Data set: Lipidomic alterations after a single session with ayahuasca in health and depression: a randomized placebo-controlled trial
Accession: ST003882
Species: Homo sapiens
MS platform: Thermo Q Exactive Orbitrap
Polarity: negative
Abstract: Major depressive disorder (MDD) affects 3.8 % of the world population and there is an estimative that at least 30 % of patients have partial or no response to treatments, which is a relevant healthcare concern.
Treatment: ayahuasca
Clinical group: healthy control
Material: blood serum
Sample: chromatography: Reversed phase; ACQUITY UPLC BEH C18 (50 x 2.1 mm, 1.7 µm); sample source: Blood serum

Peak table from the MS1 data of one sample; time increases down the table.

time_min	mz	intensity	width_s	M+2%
0.35	250.935	1.1e5	11	-
0.35	187.134	8.2e4	15	-
0.35	505.028	8.1e4	3	-
0.36	358.952	3.0e5	25	-
0.36	450.843	1.6e5	15	-
0.37	688.713	2.0e5	16	-
0.37	350.861	1.8e5	15	-
0.37	630.743	1.6e5	22	-
0.37	273.883	1.3e5	21	-
0.37	353.857	1.2e5	18	-
0.37	407.936	8.4e4	11	-
0.37	137.025	8.2e4	17	-
0.38	330.956	4.6e5	28	-
0.38	522.840	3.0e5	14	-
0.38	510.810	2.6e5	25	-
0.38	446.861	2.1e5	14	-
0.38	610.790	1.3e5	15	-
0.38	494.828	1.3e5	29	-
0.38	378.940	1.0e5	18	-
0.38	431.991	8.3e4	9	-
0.38	113.024	8.0e4	20	-
0.39	550.769	3.8e5	24	46
0.39	490.851	3.2e5	16	55
0.39	629.746	1.8e5	18	-
0.39	273.098	1.3e5	9	-
0.39	388.879	1.1e5	12	-
0.39	285.207	1.0e5	16	-
0.39	472.842	9.6e4	12	-
0.39	316.886	8.7e4	22	-
0.39	454.981	8.5e4	15	-
0.39	379.055	8.2e4	20	-
0.41	435.861	1.7e5	30	-
0.41	568.829	1.6e5	7	-
0.41	360.948	1.4e5	13	-
0.41	114.936	1.4e5	63	-
0.41	550.859	1.2e5	25	-
0.41	689.713	1.0e5	15	-
0.41	690.710	8.7e4	15	-
0.41	147.946	7.7e4	10	-
0.41	580.810	7.6e4	6	-
0.41	115.004	7.6e4	6	-
0.42	470.885	2.4e5	14	-
0.42	523.840	9.1e4	17	-
0.42	143.035	7.5e4	10	-
0.43	335.896	4.2e5	21	-
0.43	628.746	3.6e5	21	-
0.43	509.812	3.5e5	24	-
0.43	406.936	3.4e5	20	-
0.43	236.953	3.3e5	21	-
0.43	426.853	3.0e5	20	-
0.43	237.950	2.6e5	20	-
0.43	394.863	1.8e5	16	-
0.43	598.821	1.7e5	15	-
0.43	413.824	1.0e5	22	-
0.43	504.830	9.7e4	21	-
0.43	766.690	9.7e4	17	-
0.43	299.150	8.5e4	30	-
0.43	216.831	8.1e4	8	-
0.44	484.914	8.4e4	15	-
0.44	241.057	7.8e4	20	-
0.45	572.805	1.8e5	31	-
0.45	316.925	1.4e5	23	-
0.45	275.971	1.3e5	28	-
0.45	632.771	9.8e4	10	-
0.45	808.645	9.8e4	9	-
0.45	298.966	9.4e4	26	-
0.45	297.917	9.2e4	10	-
0.45	433.832	7.6e4	4	-
0.47	375.894	2.2e5	24	-
0.47	315.935	1.5e5	17	-
0.47	159.103	8.2e4	15	-
0.47	353.949	7.9e4	20	-
0.47	241.181	7.4e4	13	-
0.48	453.872	8.8e4	11	-
0.48	155.108	7.7e4	19	-
0.49	548.862	1.0e5	9	-
0.49	472.882	8.4e4	12	-
0.50	376.944	1.8e5	15	-
0.50	172.966	1.3e5	14	-
0.50	436.858	1.0e5	28	-
0.52	230.935	1.6e5	9	-
0.53	190.895	1.8e5	17	-
0.53	290.883	7.7e4	4	-
0.54	547.863	2.4e5	13	-
0.54	529.852	1.1e5	12	-
0.54	394.903	8.9e4	21	-
0.54	625.840	8.5e4	6	-
0.54	402.995	8.2e4	7	-
0.55	451.875	3.0e5	13	-
0.55	471.882	1.5e5	16	-
0.55	632.771	9.4e4	10	-
0.55	122.033	8.8e4	100	-
0.56	188.897	2.7e5	15	-
0.56	470.828	9.8e4	25	-
0.58	433.955	1.9e5	12	-
0.58	512.838	1.5e5	24	-
0.58	172.950	1.1e5	35	-
0.58	376.892	9.6e4	31	-
0.58	449.098	8.8e4	19	-
0.58	357.975	7.8e4	13	-
0.59	546.259	2.4e5	11	-
0.59	458.010	1.3e5	16	-
0.59	489.248	1.1e5	10	-
0.59	452.072	1.1e5	17	-
0.60	307.993	3.9e5	16	-
0.60	385.970	1.9e5	17	-
0.60	118.041	8.4e4	22	-
0.61	434.861	4.7e5	30	-
0.61	141.010	1.6e5	25	-
0.61	163.040	9.6e4	12	-
0.61	427.050	8.1e4	7	-
0.63	278.001	4.7e5	17	-
0.63	356.977	1.4e5	17	-
0.63	172.950	1.1e5	7	-
0.64	396.876	7.8e4	12	-
0.65	130.992	3.0e5	11	-
0.65	125.900	1.9e5	31	-
0.65	556.856	7.7e4	7	-
0.66	209.969	4.2e5	12	-
0.66	474.854	1.5e5	19	-
0.66	147.963	8.4e4	5	-
0.66	246.075	7.7e4	4	-
0.67	470.279	9.9e4	8	-
0.67	302.010	9.7e4	4	-
0.67	398.031	7.3e4	4	-
0.69	224.062	2.9e5	4	-
0.69	696.772	1.6e5	3	-
0.69	238.078	1.5e5	4	-
0.69	332.884	1.4e5	11	-
0.69	205.989	8.4e4	4	-
0.70	115.921	2.0e5	14	-
0.70	255.960	1.4e5	9	-
0.70	172.966	1.1e5	4	-
0.70	140.972	9.7e4	12	-
0.70	203.023	8.9e4	15	-
0.71	396.931	2.4e5	7	-
0.71	414.887	2.1e5	10	-
0.71	143.991	1.2e5	9	-
0.71	534.821	1.1e5	12	-
0.71	297.008	9.6e4	15	-
0.71	256.958	9.0e4	12	-
0.71	254.907	7.4e4	9	-
0.71	215.165	7.3e4	10	-
0.72	171.981	4.2e5	2	-
0.72	276.943	1.3e5	7	-
0.72	249.150	8.8e4	52	-
0.74	140.913	2.0e5	21	-
0.75	192.947	1.9e5	4	-
0.75	350.850	9.3e4	12	-
0.75	470.687	7.4e4	4	-
0.76	167.837	4.3e5	4	-
0.76	252.884	4.2e5	4	-
0.76	254.882	4.2e5	4	-
0.76	425.053	3.7e5	4	49
0.76	260.873	3.0e5	4	-
0.76	165.005	2.9e5	5	-
0.76	279.918	2.5e5	4	-
0.76	171.832	2.4e5	4	-
0.76	383.154	2.2e5	4	-
0.76	519.240	2.2e5	12	-
0.76	140.986	2.1e5	5	-
0.76	332.859	2.1e5	4	-
0.76	385.169	1.9e5	4	-
0.76	238.891	1.8e5	4	-
0.76	257.103	1.6e5	8	-
0.76	202.997	1.6e5	5	-
0.76	144.962	1.6e5	4	-
0.76	330.862	1.5e5	4	-
0.76	443.242	1.3e5	4	-
0.76	249.000	1.2e5	3	-
0.76	194.956	1.1e5	4	-
0.76	241.072	1.0e5	7	-
0.76	357.008	1.0e5	4	-
0.76	285.207	8.8e4	14	-
0.76	217.072	8.6e4	4	-
0.76	255.124	7.6e4	25	-
0.77	169.834	4.8e5	4	-
0.77	176.901	4.4e5	5	-
0.77	156.916	4.4e5	4	-
0.77	201.113	4.3e5	5	-
0.77	136.863	4.1e5	4	-
0.77	255.087	4.0e5	4	-
0.77	165.019	4.0e5	8	-
0.77	236.856	3.7e5	4	-
0.77	192.959	3.5e5	5	-
0.77	135.895	3.5e5	4	-
0.77	188.035	3.3e5	6	-
0.77	239.092	2.9e5	5	-
0.77	245.103	2.7e5	4	-
0.77	132.954	2.5e5	4	-
0.77	189.040	2.3e5	4	-
0.77	152.884	2.2e5	3	-
0.77	292.818	2.1e5	4	-
0.77	212.877	2.1e5	3	-
0.77	150.887	2.1e5	4	-
0.77	318.832	2.0e5	4	-
0.77	437.145	2.0e5	4	-
0.77	115.004	2.0e5	5	-
0.77	194.928	1.9e5	4	-
0.77	181.000	1.8e5	5	-
0.77	133.992	1.8e5	4	-
0.77	243.087	1.8e5	6	-
0.77	178.898	1.8e5	5	-
0.77	259.028	1.7e5	3	-
0.77	220.941	1.7e5	4	-
0.77	281.974	1.6e5	6	-
0.77	455.138	1.6e5	4	-
0.77	214.874	1.5e5	3	-
0.77	410.732	1.5e5	3	-
0.77	413.200	1.5e5	3	-
0.77	246.905	1.4e5	3	-
0.77	273.098	1.3e5	6	-
0.77	153.019	1.2e5	4	-
0.77	229.144	1.2e5	10	-
0.77	350.777	1.1e5	4	-
0.77	490.957	1.1e5	4	-
0.77	562.997	1.0e5	6	-
0.77	137.892	9.9e4	4	-
0.77	259.082	9.2e4	4	-
0.77	313.130	8.9e4	12	-
0.77	289.129	8.6e4	12	-
0.77	229.072	8.4e4	6	-
0.77	296.812	7.8e4	3	-
0.77	345.155	7.6e4	41	-
0.77	431.228	7.3e4	12	-
0.78	256.919	3.8e5	6	-
0.78	131.035	3.7e5	5	-
0.78	173.045	2.9e5	4	-
0.78	294.815	2.7e5	4	-
0.78	351.122	1.7e5	3	-
0.78	231.087	1.7e5	6	-
0.78	259.119	1.6e5	4	-
0.78	385.150	1.3e5	4	-
0.78	227.093	1.2e5	7	-
0.78	219.087	1.1e5	4	-
0.78	229.108	1.1e5	6	-
0.78	222.938	1.1e5	4	-
0.78	287.114	1.1e5	4	-
0.78	468.691	1.1e5	3	-
0.78	245.066	1.0e5	5	-
0.78	271.119	1.0e5	14	-
0.78	235.061	9.4e4	3	-
0.78	315.181	9.2e4	7	-
0.78	233.103	8.1e4	5	-
0.80	290.906	4.9e5	6	-
0.80	128.035	4.7e5	4	-
0.80	397.205	2.9e5	4	-
0.80	445.208	2.5e5	4	-
0.80	171.066	2.4e5	6	-
0.80	269.901	2.3e5	7	-
0.80	182.032	2.0e5	5	-
0.80	173.082	1.7e5	6	-
0.80	430.991	1.7e5	6	-
0.80	258.903	1.5e5	4	-
0.80	230.916	1.4e5	7	-
0.80	274.897	1.1e5	7	-
0.80	301.129	1.1e5	10	-
0.80	298.156	7.8e4	7	-
0.81	315.145	3.9e5	5	-
0.81	444.864	3.6e5	2	-
0.81	424.857	3.3e5	2	-
0.81	380.032	3.2e5	36	-
0.81	430.835	2.9e5	2	-
0.81	282.948	2.8e5	7	-
0.81	469.885	2.6e5	3	-
0.81	373.898	2.3e5	2	-
0.81	508.813	2.2e5	2	-
0.81	406.936	2.0e5	3	-
0.81	181.051	1.7e5	4	-
0.81	267.124	1.7e5	4	-
0.81	198.975	1.4e5	6	-
0.81	290.883	1.4e5	8	-
0.81	203.093	1.4e5	8	-
0.81	372.886	1.1e5	6	-
0.81	327.181	1.1e5	15	-
0.81	103.040	9.4e4	11	-
0.81	225.113	7.8e4	12	-
0.81	283.155	7.7e4	6	-
0.82	185.082	3.8e5	7	-
0.82	142.910	1.4e5	9	-
0.82	117.056	1.2e5	15	-
0.83	131.071	1.8e5	7	-
0.83	186.114	9.9e4	51	-
0.83	137.036	9.1e4	4	-
0.83	145.087	8.9e4	34	-
0.84	149.061	1.3e5	7	-
0.84	173.118	1.2e5	10	-
0.84	146.959	1.1e5	7	-
0.84	362.982	9.2e4	8	-
0.86	144.028	2.0e5	6	-
0.86	291.008	1.7e5	30	-
0.86	181.009	1.7e5	22	-
0.86	396.876	1.4e5	23	-
0.86	176.984	1.1e5	13	-
0.86	263.012	1.1e5	27	-
0.87	141.062	2.4e5	7	-
0.87	309.171	1.6e5	5	-
0.87	159.103	1.3e5	11	-
0.87	500.916	1.2e5	27	-
0.87	498.930	1.1e5	4	-
0.87	248.080	9.1e4	22	-
0.87	228.160	8.3e4	7	-
0.87	537.347	8.1e4	10	-
0.87	214.833	7.8e4	13	-
0.87	123.056	7.6e4	33	-
0.88	242.176	2.8e5	5	-
0.88	469.029	1.3e5	20	-
0.88	187.134	1.1e5	19	-
0.88	463.012	1.1e5	22	-
0.88	212.835	8.8e4	16	-
0.88	163.076	7.9e4	13	-
0.88	165.092	7.8e4	7	-
0.88	172.950	7.7e4	7	-
0.88	417.322	7.5e4	8	-
0.88	462.963	7.4e4	3	-
0.89	221.155	3.8e5	4	-
0.89	220.146	1.7e5	4	-
0.89	449.150	1.2e5	7	-
0.89	351.134	1.0e5	4	-
0.89	329.152	9.4e4	3	-
0.89	356.171	8.5e4	4	-
0.89	146.046	8.1e4	5	-
0.89	172.966	8.0e4	10	-
0.89	146.918	7.3e4	7	-
0.91	174.002	3.6e5	4	-
0.91	378.153	2.9e5	4	-
0.91	215.129	2.1e5	7	-
0.91	146.983	1.2e5	7	-
0.91	345.015	9.1e4	21	-
0.92	274.972	4.5e5	66	-
0.92	195.139	2.0e5	5	-
0.92	262.990	1.2e5	8	-
0.92	373.010	1.0e5	22	-
0.92	229.156	7.6e4	3	-
0.93	141.011	4.8e5	12	-
0.93	151.026	1.5e5	4	-
0.93	374.949	8.2e4	10	-
0.93	116.935	7.7e4	13	-
0.94	171.027	3.4e5	7	-
0.94	375.894	1.8e5	65	-
0.94	219.007	9.3e4	7	-
0.94	449.098	9.2e4	22	-
0.96	119.035	4.1e5	5	-
0.96	278.001	2.7e5	64	-
0.96	243.062	1.6e5	4	-
0.96	440.949	1.2e5	19	-
0.96	306.058	1.2e5	4	-
0.96	321.080	1.1e5	3	-
0.96	293.049	9.2e4	4	-
0.96	199.053	9.0e4	13	-
0.96	209.067	8.9e4	16	-
0.96	221.067	8.9e4	37	-
0.97	265.148	4.3e5	4	-
0.97	143.035	4.3e5	4	-
0.97	113.024	4.2e5	6	-
0.97	223.082	3.5e5	4	-
0.97	101.024	3.4e5	4	-
0.97	358.945	2.7e5	33	-
0.97	141.061	2.2e5	15	-
0.97	199.038	2.1e5	4	-
0.97	307.993	1.8e5	65	-
0.97	131.035	1.6e5	6	-
0.97	279.039	1.5e5	5	-
0.97	534.820	1.0e5	36	-
0.97	225.062	9.4e4	4	-
0.97	149.045	8.9e4	4	-
0.97	263.018	8.6e4	5	-
0.98	163.061	8.2e4	5	-
0.98	195.087	7.3e4	7	-
0.99	141.012	4.8e5	8	-
0.99	124.007	2.9e5	4	-
0.99	418.967	2.0e5	29	-
0.99	277.181	1.8e5	4	-
0.99	666.059	8.9e4	4	-
0.99	155.108	8.2e4	21	-
1.00	478.934	1.8e5	30	-
1.00	407.171	1.4e5	5	-
1.00	597.255	1.3e5	4	-
1.00	218.963	1.1e5	22	-
1.00	284.990	1.0e5	41	-
1.02	467.192	2.9e5	4	-
1.02	224.023	2.2e5	38	-
1.02	181.072	1.8e5	6	-
1.02	125.900	1.5e5	6	-
1.02	241.181	1.2e5	17	-
1.02	240.945	1.1e5	50	-
1.02	474.908	8.5e4	36	-
1.03	151.040	4.5e5	7	-
1.03	217.048	2.3e5	6	-
1.03	209.004	2.2e5	21	-
1.03	136.017	1.7e5	5	-
1.03	283.119	9.3e4	7	-
1.03	283.155	8.2e4	10	-
1.03	171.066	7.7e4	55	-
1.03	319.139	7.6e4	5	-
1.03	416.884	7.5e4	27	-
1.03	213.056	7.3e4	8	-
1.04	141.011	4.8e5	30	-
1.04	517.205	2.1e5	5	-
1.04	314.873	1.4e5	14	-
